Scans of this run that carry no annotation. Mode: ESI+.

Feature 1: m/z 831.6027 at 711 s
minor at m/z 142.909 233.154 273.203 323.282 692.620 693.625 764.564 765.061 765.555 828.137 829.536 829.660 830.085.
major at m/z 831.604.

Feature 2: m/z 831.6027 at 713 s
minor at m/z 142.914 157.144 164.902 323.283 690.485 692.611 764.545 765.056 828.103 828.235 828.588 829.581.
major at m/z 831.602.

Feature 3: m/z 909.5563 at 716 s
minor at m/z 225.025 359.021 430.083 613.241.
major at m/z 239.077 299.050 355.061 356.060 429.082 537.223 555.232 631.251 632.257 909.557.

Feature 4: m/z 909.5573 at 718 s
major at m/z 221.067 225.025 239.078 299.050 355.061 356.059 359.019 429.082 430.083 537.222 555.232 631.253 632.258 909.555.

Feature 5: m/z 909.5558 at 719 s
minor at m/z 430.084 581.214 587.265.
major at m/z 239.079 299.049 355.061 356.063 359.017 429.082 537.227 555.232 631.254 632.255 909.553.

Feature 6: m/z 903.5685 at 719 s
minor at m/z 430.080 885.554.
major at m/z 239.079 299.048 355.059 356.062 359.018 429.082 538.256 565.244 625.264 626.264 631.251 903.572.

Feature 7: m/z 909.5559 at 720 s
major at m/z 239.079 299.048 355.061 356.059 359.021 429.083 430.083 431.081 537.225 555.234 581.214 631.254 632.253 909.556.

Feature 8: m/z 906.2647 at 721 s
major at m/z 167.033 225.025 239.077 299.048 355.061 356.062 359.020 429.082 430.082 537.227 625.269 631.253 632.260 903.572.

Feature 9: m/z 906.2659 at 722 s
minor at m/z 281.037 415.029.
major at m/z 167.033 221.067 239.079 299.049 355.060 356.063 357.058 359.019 429.083 430.084 431.081 631.252.

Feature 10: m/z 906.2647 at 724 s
minor at m/z 167.032 225.025 281.037 357.059 360.021 431.081.
major at m/z 221.066 239.077 299.049 355.061 356.061 359.019 429.083 430.085.

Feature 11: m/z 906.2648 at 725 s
minor at m/z 167.033 281.037 415.029.
major at m/z 221.066 225.026 239.078 299.049 355.061 356.061 357.058 359.020 429.082 430.083 431.080.

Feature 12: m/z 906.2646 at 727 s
minor at m/z 281.038 341.008 360.019 415.030.
major at m/z 221.066 225.025 239.078 299.049 355.061 356.061 359.019 429.082 430.082 431.082.

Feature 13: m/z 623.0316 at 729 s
minor at m/z 289.931 331.943 351.951 393.960 413.972 415.966 455.980 475.991 541.008 621.447.
major at m/z 477.984 540.004 558.014 623.031.

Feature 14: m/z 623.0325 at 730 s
minor at m/z 289.931 331.944 373.955 393.962 413.971 415.965 455.982 541.008 621.449.
major at m/z 475.990 477.985 540.004 558.015 623.032.

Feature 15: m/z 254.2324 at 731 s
minor at m/z 69.031 83.051 100.076 109.070 112.086 114.097 123.089 156.152 210.203 212.184 213.221 252.218 254.234.
major at m/z 212.219.

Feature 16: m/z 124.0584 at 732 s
minor at m/z 82.031 106.032 107.031 108.038 122.066.
major at m/z 83.026 124.059.

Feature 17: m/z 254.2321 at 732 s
minor at m/z 69.034 81.033 83.051 97.070 100.082 109.071 128.118 142.132 172.064 210.203 211.198 213.219 254.233.
major at m/z 212.218.

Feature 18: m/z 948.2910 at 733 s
minor at m/z 60.015 362.919 607.434 945.442.
major at m/z 59.023 142.913 158.940 200.930 226.934 336.917 404.909 472.897 540.888 608.880.

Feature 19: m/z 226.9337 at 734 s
minor at m/z 90.944 97.068 109.071 124.058 128.116 131.032 142.132 149.055 182.171 185.189 187.087 189.093.
major at m/z 148.062 184.184.

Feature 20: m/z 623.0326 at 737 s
minor at m/z 125.964 331.943 351.950 393.964 413.970 415.965 455.982 457.979 475.988 541.006.
major at m/z 477.986 540.004 558.015 623.032.

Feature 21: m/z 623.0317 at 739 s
minor at m/z 290.915 331.941 393.963 413.970 415.965 455.983 475.989 541.007.
major at m/z 477.985 540.005 558.014 623.031.

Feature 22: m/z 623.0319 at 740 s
minor at m/z 289.931 331.943 351.950 393.962 413.970 415.966 455.982 457.976 475.989 541.004.
major at m/z 477.986 540.003 558.015 623.032.

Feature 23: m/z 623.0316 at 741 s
minor at m/z 289.929 331.943 351.951 393.964 413.970 415.965 455.982 457.980 541.006.
major at m/z 475.988 477.984 540.004 558.015 623.032.

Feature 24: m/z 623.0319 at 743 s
minor at m/z 289.930 331.943 351.951 393.964 413.968 415.966 455.983 457.978 475.989 541.007.
major at m/z 477.985 540.003 558.014 623.032.

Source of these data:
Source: Rivulariaceae (cyanobacteria)
MS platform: maXis
Study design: Extracts and solid-phase extraction (SPE) fractions of cyanobacteria (Rivulariaceae) were analysed by LC-MS/MS for molecular networking. The runs include crude extracts, SPE fractions, methanol blanks and QC samples; no treatment comparison is designed.
Method: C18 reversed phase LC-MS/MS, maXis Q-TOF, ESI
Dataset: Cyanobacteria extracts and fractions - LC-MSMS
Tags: Rivulariaceae, Cyanobacteria
Accession: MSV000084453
